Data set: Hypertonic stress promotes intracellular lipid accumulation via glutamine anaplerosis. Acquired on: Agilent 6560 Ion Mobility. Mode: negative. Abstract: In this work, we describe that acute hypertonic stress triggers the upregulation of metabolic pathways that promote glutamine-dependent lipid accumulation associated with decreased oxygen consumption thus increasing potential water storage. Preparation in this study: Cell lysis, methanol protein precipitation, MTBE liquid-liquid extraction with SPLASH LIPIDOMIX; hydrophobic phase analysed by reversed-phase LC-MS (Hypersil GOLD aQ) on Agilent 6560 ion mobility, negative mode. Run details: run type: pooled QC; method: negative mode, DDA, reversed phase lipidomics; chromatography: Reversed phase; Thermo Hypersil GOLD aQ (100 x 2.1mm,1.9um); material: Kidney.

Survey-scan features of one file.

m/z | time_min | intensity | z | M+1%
1481.1540 | 14.10 | 6.7e3 | - | -
1443.1206 | 14.10 | 3.8e3 | - | -
803.5672 | 14.11 | 6.3e3 | - | -
731.6309 | 14.11 | 4.2e3 | 1 | 51
821.5882 | 14.12 | 6.1e3 | - | -
1588.2180 | 14.14 | 6.0e3 | - | -
1469.1362 | 14.14 | 4.9e3 | - | -
885.6058 | 14.14 | 3.7e3 | - | -
757.5831 | 14.14 | 3.5e3 | - | -
1527.1727 | 14.15 | 4.1e3 | 1 | 97
908.6378 | 14.16 | 9.5e3 | 1 | 62
718.5387 | 14.16 | 8.3e3 | 1 | 52
1487.1477 | 14.17 | 7.2e3 | 1 | 130
813.6068 | 14.17 | 6.9e3 | - | -
1589.2250 | 14.17 | 5.4e3 | - | -
1557.1625 | 14.17 | 3.3e3 | - | -
870.6223 | 14.18 | 1.0e4 | - | -
1296.0810 | 14.18 | 6.7e3 | 1 | 91
1506.1395 | 14.21 | 6.6e3 | - | -
179.7370 | 14.21 | 3.7e3 | - | -
190.3430 | 14.22 | 4.0e3 | - | -
190.0935 | 14.24 | 4.9e3 | - | -
1600.1517 | 14.24 | 4.6e3 | 1 | 74
190.5922 | 14.24 | 3.3e3 | - | -
200.9198 | 14.26 | 4.5e3 | - | -
826.6405 | 14.27 | 1.0e4 | 1 | 63
1630.2330 | 14.27 | 9.1e3 | - | -
200.6652 | 14.27 | 3.7e3 | - | -
852.6561 | 14.28 | 1.0e4 | 1 | 65
1503.1637 | 14.28 | 3.9e3 | - | -
223.7607 | 14.30 | 3.3e3 | - | -
223.4964 | 14.31 | 3.3e3 | - | -
1688.2014 | 14.33 | 4.6e3 | 1 | 116
849.5961 | 14.35 | 8.1e3 | 1 | 54
578.5517 | 14.36 | 7.3e3 | 1 | 41
1504.1597 | 14.37 | 4.1e3 | 1 | 65
1575.2257 | 14.39 | 3.4e3 | - | -
1452.8921 | 14.41 | 9.8e3 | 1 | 79
677.6436 | 14.41 | 5.9e3 | - | -
1555.2028 | 14.41 | 4.2e3 | 1 | 98
1529.1859 | 14.41 | 4.2e3 | 1 | 99
1672.2442 | 14.42 | 5.9e3 | 1 | 97
761.7032 | 14.42 | 5.8e3 | 1 | 62
1614.2761 | 14.42 | 4.0e3 | 1 | 97
871.6212 | 14.43 | 7.3e3 | - | -
838.5639 | 14.43 | 5.1e3 | 1 | 50
1602.2183 | 14.43 | 4.4e3 | - | -
839.6207 | 14.43 | 3.8e3 | - | -
923.6468 | 14.45 | 4.7e3 | 1 | 63
1601.2427 | 14.45 | 3.9e3 | - | -
649.6461 | 14.45 | 3.4e3 | - | -
897.6323 | 14.46 | 5.4e3 | 1 | 51
1669.2784 | 14.46 | 3.7e3 | 1 | 106
926.6098 | 14.47 | 9.3e3 | - | -
845.6336 | 14.47 | 6.8e3 | - | -
1584.1929 | 14.47 | 6.0e3 | 1 | 99
775.5816 | 14.47 | 5.6e3 | - | -
1631.2365 | 14.49 | 8.9e3 | 1 | 57
622.5796 | 14.49 | 4.1e3 | - | -
735.6882 | 14.49 | 3.3e3 | - | -
1656.2500 | 14.50 | 4.6e3 | 1 | 106
733.7045 | 14.51 | 7.1e3 | - | -
910.6205 | 14.51 | 5.1e3 | - | -
864.5714 | 14.51 | 4.1e3 | 1 | 55
801.6099 | 14.53 | 4.7e3 | - | -
878.6172 | 14.53 | 4.2e3 | - | -
667.5143 | 14.53 | 3.3e3 | - | -
726.6246 | 14.54 | 5.2e3 | 1 | 53
872.6274 | 14.54 | 4.6e3 | 1 | 40
810.5285 | 14.55 | 7.2e3 | 1 | 46
927.6138 | 14.55 | 5.9e3 | - | -
731.6910 | 14.55 | 5.4e3 | - | -
700.6087 | 14.55 | 4.7e3 | - | -
734.7086 | 14.55 | 3.9e3 | - | -
775.5680 | 14.56 | 4.6e3 | - | -
1247.3065 | 14.58 | 6.0e3 | 1 | 112
903.6324 | 14.59 | 8.4e3 | 1 | 59
761.5174 | 14.59 | 5.5e3 | - | -
1527.1891 | 14.59 | 4.7e3 | - | -
872.6768 | 14.59 | 4.7e3 | - | -
666.5098 | 14.60 | 7.4e3 | - | -
877.6144 | 14.60 | 7.1e3 | - | -
785.5921 | 14.62 | 5.1e3 | 1 | 48
820.6092 | 14.63 | 5.7e3 | 1 | 73
1474.1487 | 14.63 | 4.3e3 | 1 | 98
1500.1665 | 14.63 | 3.9e3 | 1 | 116
1526.1814 | 14.65 | 4.7e3 | - | -
1519.1206 | 14.65 | 4.4e3 | - | -
647.6328 | 14.65 | 3.6e3 | - | -
848.6143 | 14.65 | 3.3e3 | - | -
769.5963 | 14.66 | 5.1e3 | - | -
1539.2040 | 14.66 | 4.0e3 | 1 | 97
774.5632 | 14.67 | 8.9e3 | - | -
1492.9242 | 14.67 | 5.6e3 | 1 | 88
1136.7221 | 14.68 | 3.8e3 | - | -
1460.1369 | 14.71 | 9.9e3 | 1 | 87
655.5628 | 14.71 | 5.1e3 | 1 | 53
1348.1476 | 14.71 | 3.9e3 | 1 | 106
1545.1907 | 14.71 | 3.8e3 | - | -
1510.1547 | 14.72 | 5.8e3 | 1 | 98
1374.1601 | 14.72 | 4.0e3 | 1 | 89
592.5687 | 14.73 | 1.0e4 | 1 | 49
1534.8958 | 14.73 | 6.0e3 | 1 | 69
1135.7193 | 14.73 | 5.9e3 | - | -
644.5989 | 14.73 | 5.1e3 | 1 | 55
681.5809 | 14.73 | 4.9e3 | 1 | 53
673.6499 | 14.73 | 3.9e3 | - | -
1324.1428 | 14.73 | 3.9e3 | 1 | 73
707.5936 | 14.73 | 3.8e3 | - | -
618.5830 | 14.75 | 6.9e3 | - | -
1519.1749 | 14.75 | 4.1e3 | 1 | 64
1016.7251 | 14.76 | 8.1e3 | 1 | 56
1462.1533 | 14.76 | 7.9e3 | 1 | 83
810.6017 | 14.76 | 3.6e3 | - | -
1488.1675 | 14.77 | 9.5e3 | - | -
990.7091 | 14.78 | 8.6e3 | 1 | 51
1517.1919 | 14.78 | 3.4e3 | - | -
619.5890 | 14.78 | 3.3e3 | - | -
747.7164 | 14.80 | 6.5e3 | 1 | 56
850.6094 | 14.80 | 3.5e3 | - | -
1464.1607 | 14.80 | 3.4e3 | - | -
1520.1261 | 14.80 | 3.3e3 | 1 | 88
1489.1717 | 14.81 | 6.7e3 | 1 | 68
1514.1852 | 14.81 | 5.7e3 | 1 | 82
1161.7352 | 14.81 | 4.5e3 | 1 | 66
919.6276 | 14.82 | 8.1e3 | - | -
824.5812 | 14.83 | 9.7e3 | - | -
875.6841 | 14.83 | 6.0e3 | - | -
1528.2010 | 14.83 | 4.7e3 | 1 | 84
1502.1872 | 14.83 | 4.5e3 | 1 | 81
661.6476 | 14.83 | 3.6e3 | - | -
945.6448 | 14.83 | 3.3e3 | - | -
920.6336 | 14.86 | 4.3e3 | - | -
373.0101 | 14.86 | 3.4e3 | - | -
910.6508 | 14.87 | 1.0e4 | 1 | 81
341.0048 | 14.90 | 3.5e3 | - | -
1207.8044 | 14.92 | 5.0e3 | 1 | 84
840.5787 | 14.93 | 1.0e4 | - | -
789.7326 | 14.93 | 4.5e3 | 1 | 61
922.6601 | 14.94 | 6.6e3 | 1 | 56
898.6511 | 14.94 | 4.5e3 | - | -
905.8123 | 14.94 | 3.9e3 | - | -
1571.2169 | 14.94 | 3.9e3 | - | -
651.0340 | 14.94 | 3.3e3 | - | -
808.6635 | 14.95 | 9.5e3 | 1 | 51
1582.2484 | 14.95 | 4.8e3 | 1 | 86
474.2857 | 14.95 | 3.5e3 | - | -
383.0133 | 14.95 | 3.5e3 | - | -
719.6558 | 14.95 | 3.4e3 | - | -
593.4090 | 14.97 | 9.2e3 | - | -
677.6719 | 14.97 | 8.0e3 | 1 | 47
640.5886 | 14.97 | 6.9e3 | - | -
691.6596 | 14.97 | 6.2e3 | 1 | 58
775.5849 | 14.97 | 6.0e3 | - | -
804.7516 | 14.97 | 5.2e3 | - | -
721.6703 | 14.97 | 5.2e3 | 1 | 50
805.7334 | 14.97 | 5.0e3 | 1 | 64
821.7537 | 14.97 | 4.6e3 | 1 | 57
875.7925 | 14.97 | 4.3e3 | - | -
591.5714 | 14.97 | 4.1e3 | - | -
621.5828 | 14.97 | 4.0e3 | - | -
919.8230 | 14.97 | 3.5e3 | 1 | 80
903.8092 | 14.97 | 3.5e3 | - | -
963.8528 | 14.97 | 3.5e3 | - | -
933.8183 | 14.97 | 3.4e3 | - | -
866.5916 | 14.98 | 7.6e3 | 1 | 51
896.6482 | 14.98 | 7.1e3 | 1 | 48
847.7765 | 14.98 | 5.7e3 | 1 | 57
877.7823 | 14.98 | 5.0e3 | - | -
861.7859 | 14.98 | 4.9e3 | 1 | 58
807.7422 | 14.98 | 4.7e3 | - | -
833.7626 | 14.98 | 4.6e3 | - | -
579.5376 | 14.98 | 4.2e3 | - | -
734.7088 | 14.98 | 3.7e3 | - | -
691.0371 | 14.98 | 3.4e3 | - | -
389.0067 | 14.98 | 3.4e3 | - | -
936.6683 | 14.99 | 9.0e3 | 1 | 57
805.5806 | 14.99 | 8.0e3 | - | -
841.5788 | 14.99 | 5.4e3 | - | -
1556.2249 | 14.99 | 3.9e3 | 1 | 89
759.7214 | 14.99 | 3.4e3 | - | -
1572.2214 | 15.00 | 5.8e3 | 1 | 100
1602.2798 | 15.00 | 3.5e3 | 1 | 107
735.7051 | 15.00 | 3.5e3 | - | -
339.0062 | 15.00 | 3.5e3 | - | -
1628.2977 | 15.00 | 3.3e3 | 1 | 97
803.7485 | 15.02 | 9.5e3 | - | -
689.6798 | 15.02 | 8.1e3 | 1 | 53
549.5250 | 15.02 | 3.4e3 | - | -
1321.3269 | 15.03 | 6.4e3 | 1 | 126
1590.2341 | 15.03 | 4.6e3 | 1 | 98
1617.2625 | 15.03 | 3.7e3 | - | -
888.6215 | 15.04 | 4.7e3 | - | -
1546.2072 | 15.04 | 4.5e3 | 1 | 88
331.0016 | 15.04 | 3.8e3 | - | -
810.6028 | 15.04 | 3.4e3 | - | -
1616.2521 | 15.06 | 3.4e3 | - | -
707.0498 | 15.08 | 3.4e3 | - | -
809.6093 | 15.09 | 4.5e3 | - | -
1562.1734 | 15.09 | 3.4e3 | - | -
